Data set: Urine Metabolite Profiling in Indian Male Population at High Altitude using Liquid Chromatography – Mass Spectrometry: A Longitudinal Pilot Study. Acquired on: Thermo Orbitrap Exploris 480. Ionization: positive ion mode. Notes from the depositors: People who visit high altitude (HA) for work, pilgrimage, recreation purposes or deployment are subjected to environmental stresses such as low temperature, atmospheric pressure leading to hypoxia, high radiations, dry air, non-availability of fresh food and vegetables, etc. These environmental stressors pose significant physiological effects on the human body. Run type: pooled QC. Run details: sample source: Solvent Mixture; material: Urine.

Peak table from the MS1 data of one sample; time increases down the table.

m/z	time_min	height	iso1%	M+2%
355.248	7.50	2.8e6	-	-
341.269	7.50	2.7e6	-	-
520.311	7.50	2.6e6	-	-
449.179	7.50	2.4e6	-	-
544.276	7.50	2.3e6	-	-
332.153	7.52	9.2e6	-	-
494.260	7.52	8.4e6	-	-
509.286	7.52	6.8e6	-	-
164.038	7.52	6.7e6	-	-
256.191	7.52	4.5e6	-	-
536.344	7.52	3.9e6	33	-
368.244	7.52	2.4e6	-	-
511.252	7.52	2.3e6	-	-
506.296	7.53	2.0e7	28	-
346.213	7.53	1.5e7	-	-
356.153	7.53	6.7e6	-	-
325.274	7.53	4.2e6	-	-
396.184	7.53	4.0e6	-	-
327.217	7.53	3.9e6	-	-
584.344	7.53	3.7e6	-	-
488.195	7.53	2.5e6	-	-
276.199	7.55	1.9e7	-	-
527.297	7.55	1.6e7	27	-
928.454	7.55	1.3e7	50	-
534.328	7.55	1.2e7	-	-
344.226	7.55	7.0e6	33	-
430.317	7.55	6.7e6	-	-
412.306	7.55	3.1e6	-	-
528.264	7.55	2.4e6	-	-
467.153	7.57	1.6e7	22	-
199.148	7.57	7.7e6	-	-
542.271	7.57	7.5e6	-	-
868.469	7.57	5.5e6	-	-
558.230	7.57	4.0e6	-	-
482.239	7.57	3.7e6	-	-
228.160	7.57	3.4e6	-	-
175.148	7.57	2.3e6	-	-
452.250	7.58	1.7e7	24	-
489.245	7.58	7.1e6	-	-
368.189	7.58	7.1e6	26	-
532.312	7.58	7.1e6	25	-
432.260	7.58	6.0e6	-	-
993.553	7.58	5.5e6	-	-
950.548	7.58	5.2e6	60	-
306.207	7.58	3.2e6	-	-
558.329	7.58	2.9e6	-	-
318.228	7.58	2.8e6	-	-
215.143	7.60	1.7e7	17	-
448.255	7.60	1.6e7	26	-
474.270	7.60	7.9e6	22	-
407.280	7.60	6.1e6	-	-
489.270	7.60	5.5e6	-	-
255.196	7.60	4.9e6	-	-
263.201	7.60	4.0e6	-	-
414.286	7.60	3.5e6	-	-
326.233	7.60	3.4e6	-	-
431.228	7.60	3.3e6	-	-
491.260	7.60	2.7e6	-	-
571.323	7.62	2.1e7	35	-
427.160	7.62	1.9e7	21	-
528.317	7.62	1.4e7	-	-
408.223	7.62	1.2e7	-	-
409.150	7.62	5.6e6	-	-
402.195	7.62	4.5e6	-	-
288.160	7.62	4.2e6	-	-
511.291	7.62	3.9e6	-	-
471.260	7.62	3.5e6	-	-
418.166	7.62	3.1e6	-	-
300.181	7.62	2.6e6	-	-
354.174	7.62	2.6e6	-	-
215.164	7.62	2.4e6	-	-
346.259	7.63	9.8e6	-	-
476.250	7.63	9.0e6	-	-
626.390	7.63	8.1e6	46	-
382.259	7.63	5.3e6	-	-
609.364	7.63	4.2e6	37	-
640.369	7.63	3.4e6	-	-
303.232	7.63	3.1e6	-	-
669.396	7.63	2.5e6	-	-
366.264	7.65	1.8e7	23	-
430.244	7.65	1.3e7	25	-
344.189	7.65	1.1e7	-	-
321.243	7.65	9.2e6	21	-
531.310	7.65	7.8e6	-	-
298.202	7.65	7.8e6	-	-
482.296	7.65	5.5e6	-	-
474.216	7.65	4.7e6	-	-
339.253	7.65	3.6e6	-	-
478.247	7.65	2.7e6	-	-
432.311	7.67	1.8e7	25	-
444.223	7.67	1.7e7	21	-
121.101	7.67	1.1e7	-	-
325.212	7.67	7.6e6	-	-
301.212	7.67	6.8e6	-	-
414.301	7.67	4.5e6	-	-
435.199	7.67	4.2e6	-	-
479.276	7.67	3.6e6	-	-
161.096	7.67	2.8e6	-	-
360.184	7.67	2.5e6	-	-
433.184	7.68	1.8e7	23	-
217.159	7.68	1.2e7	18	-
393.191	7.68	8.7e6	-	-
464.249	7.68	4.5e6	28	-
528.281	7.68	3.8e6	-	-
375.181	7.68	3.0e6	-	-
458.239	7.68	3.0e6	-	-
524.261	7.68	2.4e6	-	-
490.265	7.68	2.4e6	-	-
230.248	7.70	1.1e7	-	-
318.301	7.70	1.1e7	-	-
534.328	7.70	3.6e6	29	-
462.270	7.70	3.0e6	-	-
414.249	7.71	9.2e6	-	-
252.160	7.71	7.6e6	-	-
551.318	7.71	6.1e6	24	-
437.215	7.71	5.9e6	-	-
378.228	7.71	3.6e6	-	-
221.190	7.71	3.1e6	-	-
438.270	7.73	6.0e6	-	-
629.365	7.73	5.0e6	-	-
316.212	7.73	3.3e6	-	-
354.264	7.73	3.2e6	-	-
466.265	7.73	2.6e6	-	-
586.359	7.75	1.3e7	32	-
294.055	7.75	7.6e6	-	-
386.291	7.75	7.0e6	-	-
370.205	7.75	3.5e6	-	-
334.169	7.75	2.9e6	-	-
357.279	7.75	2.6e6	-	-
410.291	7.76	1.3e7	28	-
380.189	7.76	6.4e6	19	-
114.068	7.76	3.9e6	-	-
398.200	7.76	3.5e6	-	-
420.182	7.76	2.6e6	-	-
516.281	7.76	2.3e6	-	-
513.268	7.78	5.3e6	-	-
342.228	7.78	4.3e6	-	-
520.276	7.78	3.5e6	-	-
450.270	7.78	3.0e6	-	-
491.286	7.79	1.9e7	23	-
473.275	7.79	1.3e7	24	-
557.326	7.79	8.6e6	37	-
485.268	7.79	8.4e6	24	-
279.232	7.79	6.0e6	18	-
455.264	7.79	4.2e6	29	-
315.253	7.79	4.0e6	-	-
215.143	7.79	3.3e6	-	-
297.243	7.79	3.2e6	-	-
426.322	7.81	1.6e7	24	-
469.328	7.81	9.0e6	-	-
373.274	7.81	5.6e6	-	-
380.117	7.81	4.3e6	-	-
476.232	7.81	4.2e6	-	-
355.263	7.81	4.0e6	-	-
459.205	7.81	3.3e6	-	-
279.094	7.81	2.8e6	-	-
249.149	7.81	2.6e6	-	-
368.280	7.83	1.9e7	26	-
382.205	7.83	4.3e6	23	-
302.306	7.83	3.2e6	-	-
547.305	7.84	1.3e7	31	-
590.311	7.84	6.3e6	45	-
527.297	7.84	6.0e6	-	-
208.079	7.84	3.1e6	-	-
346.296	7.86	2.1e7	18	-
244.264	7.86	1.5e7	18	-
356.280	7.86	1.2e7	-	-
332.316	7.86	5.5e6	-	-
158.154	7.86	5.2e6	-	-
569.332	7.86	4.9e6	-	-
399.275	7.86	3.4e6	21	-
414.301	7.88	6.8e6	29	15
319.191	7.88	5.1e6	-	-
472.255	7.88	4.8e6	-	-
392.280	7.88	4.0e6	28	-
350.142	7.88	3.3e6	-	-
479.276	7.88	2.8e6	-	-
362.290	7.88	2.7e6	-	-
503.260	7.88	2.5e6	-	-
432.311	7.89	1.4e7	33	-
514.302	7.89	1.2e7	25	-
344.280	7.89	6.7e6	21	-
303.232	7.89	5.9e6	-	-
460.255	7.89	5.5e6	-	-
450.322	7.89	4.4e6	27	-
519.257	7.89	3.4e6	33	-
254.175	7.89	2.8e6	-	-
530.279	7.89	2.3e6	37	-
510.328	7.91	8.9e6	23	10
374.363	7.91	8.6e6	26	-
203.180	7.93	1.0e7	19	-
490.302	7.93	6.3e6	26	-
370.205	7.93	3.5e6	-	-
533.307	7.93	2.7e6	-	-
256.191	7.94	7.0e6	16	-
286.274	7.94	4.8e6	-	-
221.190	7.94	2.5e6	-	-
437.215	7.94	2.5e6	-	-
219.187	7.98	3.2e6	-	-
532.348	7.98	2.8e6	33	-
